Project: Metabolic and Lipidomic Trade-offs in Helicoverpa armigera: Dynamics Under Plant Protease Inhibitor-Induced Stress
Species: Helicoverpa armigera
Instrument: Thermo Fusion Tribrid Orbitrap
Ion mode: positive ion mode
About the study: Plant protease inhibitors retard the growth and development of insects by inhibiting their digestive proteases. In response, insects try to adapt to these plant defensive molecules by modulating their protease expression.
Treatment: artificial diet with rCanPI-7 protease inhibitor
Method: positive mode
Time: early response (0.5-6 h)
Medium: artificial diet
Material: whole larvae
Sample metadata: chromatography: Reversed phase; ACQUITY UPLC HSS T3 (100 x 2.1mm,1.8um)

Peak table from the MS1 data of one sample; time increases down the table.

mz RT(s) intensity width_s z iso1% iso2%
310.243 81 6.0e4 13 - - -
559.263 81 5.4e4 14 - - -
378.237 81 5.2e4 23 - - -
265.214 81 4.6e4 27 - - -
516.305 83 4.7e5 14 1 31 -
307.225 83 3.3e5 13 1 22 -
355.257 83 3.1e5 20 1 24 -
671.443 83 2.8e5 11 1 40 -
673.459 83 2.5e5 9 1 44 12
409.278 83 2.4e5 11 - - -
365.227 83 1.8e5 36 - - -
260.257 83 1.7e5 13 - - -
330.298 83 1.6e5 13 1 22 -
347.217 83 1.4e5 22 1 21 -
362.264 83 1.4e5 14 1 20 -
325.235 83 1.2e5 32 1 27 -
669.427 83 1.0e5 13 1 61 -
687.417 83 9.9e4 11 1 53 -
375.188 83 9.4e4 14 - - -
363.191 83 8.3e4 22 - - -
338.266 83 7.7e4 16 - - -
710.347 83 7.6e4 9 1 34 -
373.292 83 7.6e4 13 - - -
474.258 83 7.4e4 13 1 48 -
377.239 83 6.9e4 13 - - -
689.433 83 6.7e4 9 1 61 -
339.287 83 6.5e4 13 - - -
520.298 83 6.3e4 13 - - -
568.321 83 4.4e4 14 - - -
685.402 83 4.3e4 13 - - -
330.262 85 1.1e6 18 1 19 -
359.214 85 3.2e5 14 1 17 -
413.285 85 2.0e5 11 1 22 -
332.277 85 1.2e5 18 - - -
454.290 85 1.2e5 14 - - -
507.269 85 1.1e5 14 1 28 -
400.339 85 8.7e4 11 - - -
429.258 85 6.5e4 13 - - -
371.196 85 6.1e4 13 - - -
414.233 85 5.7e4 14 - - -
438.268 85 5.4e4 11 - - -
495.189 85 4.8e4 13 - - -
304.298 87 4.8e5 11 1 19 -
376.340 87 2.6e5 11 1 21 -
358.293 87 2.5e5 18 1 29 -
370.293 87 1.4e5 13 - - -
504.305 87 1.1e5 13 1 30 -
427.201 87 8.5e4 14 - - -
442.220 87 7.5e4 14 - - -
357.272 87 6.9e4 14 - - -
360.272 87 5.8e4 27 - - -
327.076 87 5.5e4 9 - - -
592.321 88 9.1e4 13 - - -
571.284 88 5.8e4 13 - - -
489.258 88 4.8e4 16 - - -
409.232 90 3.4e5 13 1 17 -
407.217 90 3.4e5 14 1 22 -
530.261 90 8.6e4 11 - - -
828.532 90 5.1e4 9 - - -
393.258 92 6.6e5 18 1 30 -
351.250 92 6.4e5 20 1 27 -
496.264 92 3.9e5 14 1 29 -
514.287 92 2.2e5 14 1 28 -
343.257 92 1.5e5 13 - - -
450.259 92 1.3e5 16 - - -
414.319 92 9.5e4 13 1 30 -
539.237 92 8.7e4 13 - - -
342.298 92 7.0e4 14 - - -
464.303 92 5.2e4 13 - - -
413.298 92 5.1e4 7 - - -
532.300 92 4.4e4 11 - - -
391.243 94 8.3e5 13 1 19 -
396.308 94 5.5e5 9 1 21 -
390.355 94 3.5e5 9 1 22 -
304.282 94 1.4e5 16 - - -
496.300 94 9.2e4 13 - - -
344.313 94 8.9e4 18 - - -
364.280 94 7.8e4 9 - - -
288.920 94 7.5e4 11 - - -
533.337 94 7.3e4 25 - - -
312.223 94 5.6e4 23 - - -
286.272 94 5.5e4 25 - - -
619.281 96 1.1e6 16 1 31 6
302.291 96 4.7e5 11 - - -
333.201 96 4.6e5 13 1 22 -
641.263 96 3.8e5 9 1 37 -
324.285 96 1.9e5 9 - - -
368.311 96 1.5e5 7 - - -
470.344 96 6.9e4 9 - - -
657.237 96 6.3e4 7 - - -
342.261 96 5.3e4 7 - - -
638.326 96 5.2e4 7 - - -
621.300 96 4.8e4 7 - - -
409.303 97 4.9e5 13 1 25 -
381.272 97 2.6e5 11 1 18 -
410.287 97 2.6e5 13 - - -
303.316 97 1.6e5 13 - - -
442.350 97 1.5e5 16 - - -
440.334 97 1.5e5 14 - - -
560.329 97 1.5e5 18 - - -
281.245 97 1.4e5 20 1 27 -
403.254 97 9.7e4 7 - - -
699.342 97 7.5e4 16 - - -
580.277 97 7.0e4 14 - - -
852.531 99 4.7e5 7 1 54 -
465.270 99 4.2e5 9 1 26 -
564.302 99 3.7e5 14 1 32 -
850.515 99 2.7e5 7 1 46 -
834.520 99 1.8e5 9 1 49 -
302.322 99 1.4e5 11 - - -
1095.552 99 1.2e5 16 - - -
294.212 99 1.2e5 32 - - -
303.868 99 1.2e5 11 - - -
1140.553 99 1.1e5 14 - - -
315.191 99 9.9e4 13 - - -
420.241 99 6.8e4 32 - - -
478.290 101 1.1e6 14 1 30 5
500.274 101 8.5e5 16 1 34 -
302.311 101 7.1e5 14 1 18 -
1072.567 101 5.5e5 13 1 49 23
518.292 101 4.1e5 13 - - -
518.351 101 3.9e5 14 1 17 -
1039.593 101 3.8e5 14 1 69 -
518.282 101 3.2e5 11 - - -
1118.572 101 3.1e5 14 1 78 29
545.265 101 3.1e5 25 1 21 -
514.838 101 2.0e5 7 - - -
521.839 101 1.6e5 9 - - -
371.196 101 1.6e5 11 - - -
1065.533 101 1.3e5 16 - - -
1136.595 101 1.2e5 13 1 42 -
777.570 101 9.3e4 13 - - -
202.076 101 9.0e4 16 - - -
910.573 101 8.8e4 9 - - -
381.167 101 8.0e4 23 - - -
429.329 101 7.9e4 18 - - -
511.826 101 6.8e4 13 - - -
826.517 101 6.4e4 29 - - -
663.450 101 6.0e4 56 - - -
276.202 101 4.7e4 14 - - -
256.298 101 4.5e4 13 - - -
951.541 103 1.1e6 13 1 59 18
997.546 103 1.1e6 13 1 52 21
1015.570 103 8.5e5 14 1 49 18
500.310 103 4.6e5 13 1 50 -
306.277 103 4.3e5 13 1 32 -
1057.616 103 3.6e5 9 1 55 29
519.300 103 3.6e5 14 - - -
514.230 103 2.0e5 16 - - -
522.255 103 1.4e5 18 - - -
288.251 103 1.3e5 11 - - -
561.278 103 1.2e5 18 1 40 -
844.528 103 1.1e5 36 - - -
324.287 103 9.5e4 14 - - -
349.319 103 9.2e4 11 - - -
848.559 103 9.0e4 16 1 68 -
560.225 103 8.3e4 22 - - -
263.235 103 7.9e4 18 - - -
842.512 103 6.4e4 23 - - -
758.565 103 4.8e4 58 - - -
580.292 105 9.9e5 20 1 19 -
836.536 105 9.7e5 13 1 48 14
518.344 105 7.8e5 14 1 11 -
1043.552 105 3.6e5 14 1 72 20
476.254 105 2.7e5 14 - - -
518.357 105 2.4e5 14 1 28 -
973.523 105 2.4e5 14 1 51 21
476.258 105 2.1e5 13 - - -
518.377 105 1.5e5 7 - - -
1061.575 105 1.4e5 16 1 64 -
775.591 105 1.3e5 9 - - -
1114.613 105 1.1e5 13 1 60 -
985.619 105 9.4e4 7 - - -
609.293 105 6.9e4 20 - - -
860.523 105 6.4e4 45 - - -
272.293 106 6.1e5 13 1 20 -
1019.529 106 3.0e5 16 1 55 -
419.237 106 2.5e5 34 - - -
1094.548 106 2.0e5 14 - - -
476.290 106 1.9e5 14 - - -
558.273 106 1.8e5 20 - - -
522.300 106 1.3e5 16 - - -
943.572 106 1.2e5 9 1 71 -
768.500 106 1.1e5 11 - - -
872.536 106 1.1e5 9 - - -
560.236 106 1.0e5 14 - - -
277.178 106 1.0e5 9 - - -
518.370 106 9.0e4 11 - - -
782.565 106 7.9e4 61 - - -
946.581 106 5.0e4 7 - - -
484.230 108 1.0e6 13 1 28 -
429.269 108 8.9e5 9 1 21 -
490.287 108 7.8e5 16 1 30 7
339.248 108 5.9e5 11 1 14 -
422.324 108 4.9e5 13 1 27 -
806.547 108 3.1e5 9 1 45 -
506.261 108 2.0e5 13 - - -
408.392 108 1.9e5 22 - - -
504.268 108 1.7e5 23 - - -
293.173 108 1.6e5 11 - - -
786.521 108 1.3e5 9 1 38 -
287.220 108 1.1e5 24 - - -
355.282 108 1.1e5 16 - - -
340.282 108 9.8e4 18 - - -
984.517 108 9.7e4 11 - - -
299.256 108 9.5e4 16 - - -
329.245 108 8.3e4 11 - - -
1066.536 108 8.2e4 9 - - -
467.298 108 8.2e4 18 - - -
320.285 108 6.1e4 43 - - -
424.303 108 5.8e4 11 - - -
995.505 108 5.6e4 11 - - -
786.596 108 5.1e4 47 - - -
642.267 108 4.7e4 14 - - -
360.241 110 5.2e5 11 1 23 -
846.544 110 2.1e5 29 1 63 -
458.263 110 1.9e5 22 1 34 -
371.324 110 1.8e5 11 1 24 -
426.258 110 1.3e5 18 - - -
445.244 110 1.2e5 11 - - -
536.295 110 1.0e5 18 - - -
567.247 110 8.9e4 25 - - -
362.324 110 8.7e4 13 - - -
336.308 110 8.2e4 16 - - -
638.363 110 8.0e4 7 - - -
896.568 110 7.5e4 9 - - -
429.259 110 6.7e4 9 - - -
455.334 110 6.1e4 11 - - -
358.270 110 4.3e4 11 - - -
509.284 112 5.7e5 14 1 24 -
344.313 112 2.4e5 13 1 22 -
520.238 112 2.4e5 25 1 27 -
395.228 112 2.2e5 11 - - -
328.319 112 2.1e5 16 1 21 -
491.274 112 2.1e5 16 1 31 -
528.302 112 1.8e5 14 1 29 -
608.290 112 1.5e5 22 - - -
464.274 112 1.1e5 13 - - -
318.326 112 1.1e5 11 - - -
1037.552 112 9.4e4 20 - - -
473.264 112 9.2e4 14 - - -
862.539 112 8.6e4 33 1 56 -
582.207 112 8.4e4 16 - - -
437.371 112 8.4e4 14 - - -
878.545 112 8.0e4 18 - - -
1041.510 112 8.0e4 20 - - -
514.221 112 5.9e4 14 - - -
506.285 112 5.6e4 13 - - -
783.568 112 5.1e4 14 - - -
358.256 112 4.5e4 11 - - -
372.308 114 1.0e6 13 1 24 -
344.277 114 4.4e5 29 - - -
358.329 114 1.9e5 11 - - -
310.244 114 1.3e5 26 - - -
393.306 114 7.7e4 9 - - -
280.262 114 6.9e4 14 - - -
340.228 114 6.7e4 15 - - -
401.236 114 6.1e4 13 - - -
298.272 114 5.5e4 18 - - -
340.246 114 5.2e4 11 - - -
460.291 114 4.4e4 7 - - -
566.243 115 2.5e5 36 - - -
588.225 115 1.7e5 22 1 31 -
391.254 115 1.6e5 14 1 31 -
395.274 115 1.3e5 17 1 29 -
384.308 115 1.2e5 14 - - -
502.288 115 1.1e5 14 - - -
832.563 115 1.1e5 7 - - -
269.209 115 7.1e4 14 - - -
656.212 115 6.7e4 22 - - -
477.315 115 6.6e4 17 - - -
424.360 115 4.7e4 13 - - -
381.201 115 4.7e4 13 - - -
658.506 115 4.4e4 18 - - -
369.272 117 6.8e5 13 1 22 -
532.277 117 4.6e5 9 1 28 -
316.283 117 4.4e5 13 1 16 -
267.170 117 1.9e5 11 - - -
830.547 117 1.4e5 17 1 42 -
442.220 117 1.4e5 13 1 25 -
531.266 117 1.0e5 20 - - -
468.386 117 9.2e4 13 - - -
969.588 117 8.7e4 9 - - -
395.288 117 8.5e4 13 - - -
868.526 117 7.8e4 20 - - -
522.256 117 7.2e4 17 - - -
425.193 117 6.9e4 7 - - -
365.227 117 6.9e4 17 - - -
584.290 117 6.7e4 13 - - -
1011.635 117 6.7e4 7 - - -
533.337 117 6.1e4 15 - - -
326.267 117 5.6e4 20 - - -
664.458 117 5.5e4 11 - - -
292.233 117 5.5e4 22 - - -
650.195 117 4.5e4 13 - - -
991.569 117 4.3e4 7 - - -
284.293 119 7.9e5 11 1 17 -
318.298 119 6.9e5 17 1 21 -
409.232 119 6.6e5 15 1 28 8
309.240 119 6.0e5 26 - - -
812.537 119 3.3e5 9 1 48 -
371.277 119 2.9e5 15 1 24 -
269.246 119 1.0e5 13 - - -
345.280 119 9.0e4 26 - - -
476.310 119 8.9e4 9 - - -
474.256 119 7.4e4 11 - - -
512.412 119 7.2e4 18 - - -
360.272 119 6.5e4 15 - - -
620.433 119 6.3e4 9 - - -
489.311 119 6.1e4 22 - - -
608.316 119 5.7e4 13 - - -
784.580 119 5.6e4 20 - - -
417.222 119 5.6e4 17 - - -
395.240 119 5.3e4 15 - - -
556.439 119 4.7e4 15 - - -
521.304 119 4.6e4 9 - - -
365.264 119 4.5e4 13 - - -
415.314 119 4.3e4 15 - - -
452.275 121 8.3e5 20 1 23 -
537.300 121 1.3e5 13 1 41 -
810.521 121 1.3e5 9 1 49 -
415.279 121 1.0e5 13 1 33 -
330.298 121 6.1e4 22 - - -
315.266 121 6.0e4 11 - - -
576.407 121 5.6e4 11 - - -
431.253 121 5.6e4 9 - - -
553.274 121 4.8e4 11 - - -
600.464 121 4.3e4 20 - - -
279.157 123 4.6e5 15 1 16 -
365.206 123 4.5e5 17 1 20 -
573.301 123 2.7e5 17 1 28 -
555.289 123 2.0e5 13 1 29 -
437.346 123 1.5e5 13 1 24 -
327.251 123 1.5e5 13 1 18 -
416.334 123 1.4e5 17 1 33 -
341.204 123 1.3e5 11 - - -
595.282 123 1.2e5 13 1 29 -
360.345 123 1.0e5 11 - - -
388.303 123 4.7e4 15 - - -
454.291 125 4.9e5 15 - - -
317.113 125 3.6e5 11 1 15 -
313.272 125 3.1e5 22 - - -
282.278 125 2.8e5 22 - - -
291.230 125 2.6e5 27 - - -
595.357 125 2.3e5 11 1 33 -
611.424 125 1.4e5 8 - - -
640.342 125 1.0e5 13 1 27 -
532.345 125 8.1e4 11 - - -
532.381 125 6.9e4 8 - - -
409.191 125 6.3e4 9 - - -
367.222 126 4.6e5 9 1 21 -
488.261 126 4.3e5 9 - - -
333.180 126 3.4e5 11 1 22 6
288.920 126 6.1e4 13 - - -
374.324 126 6.0e4 8 - - -
577.363 126 4.6e4 8 - - -
311.256 128 1.1e6 15 1 26 -
329.267 128 4.0e5 13 - - -
293.246 128 3.7e5 15 1 20 -
530.344 128 2.6e5 6 - - -
529.324 128 1.7e5 6 - - -
314.340 130 7.4e5 11 1 14 -
498.281 130 6.8e5 15 - - -
354.335 130 6.6e5 13 - - -
325.236 130 5.2e5 13 - - -
428.372 130 3.7e5 7 - - -
435.248 130 1.9e5 13 - - -
1013.657 132 6.3e5 9 - - -
386.326 132 2.3e5 21 - - -
523.879 134 1.1e6 12 - - -
516.837 134 1.0e6 12 - - -
995.610 134 3.8e5 12 - - -
1041.132 135 1.0e6 14 - - -
604.292 135 2.5e5 30 - - -
1038.628 135 1.8e5 10 - - -
417.238 135 1.2e5 16 - - -
1001.660 137 2.4e5 9 - - -
259.917 137 1.4e5 9 - - -
339.289 139 1.2e6 26 1 19 -
351.337 139 3.3e5 17 - - -
1118.652 139 2.7e5 12 - - -
520.286 141 8.0e5 17 - - -
1043.632 141 5.9e5 12 1 58 -
355.339 141 1.7e5 27 - - -
478.273 142 9.1e5 14 - - -
1001.585 142 7.8e5 14 1 40 -
480.309 142 4.2e5 12 1 41 -
442.353 142 1.1e5 14 - - -
1020.109 144 4.0e5 14 - - -
520.413 144 3.2e5 23 - - -
308.295 144 2.4e5 12 - - -
570.356 144 2.2e5 16 - - -
501.278 146 6.3e5 31 - - -
371.290 146 4.8e5 14 1 34 -
977.562 146 4.0e5 31 1 58 -
461.285 146 2.1e5 22 - - -
1042.135 146 2.0e5 16 - - -
837.545 146 1.8e5 14 - - -
339.280 146 1.4e5 14 - - -
309.242 146 1.0e5 9 - - -
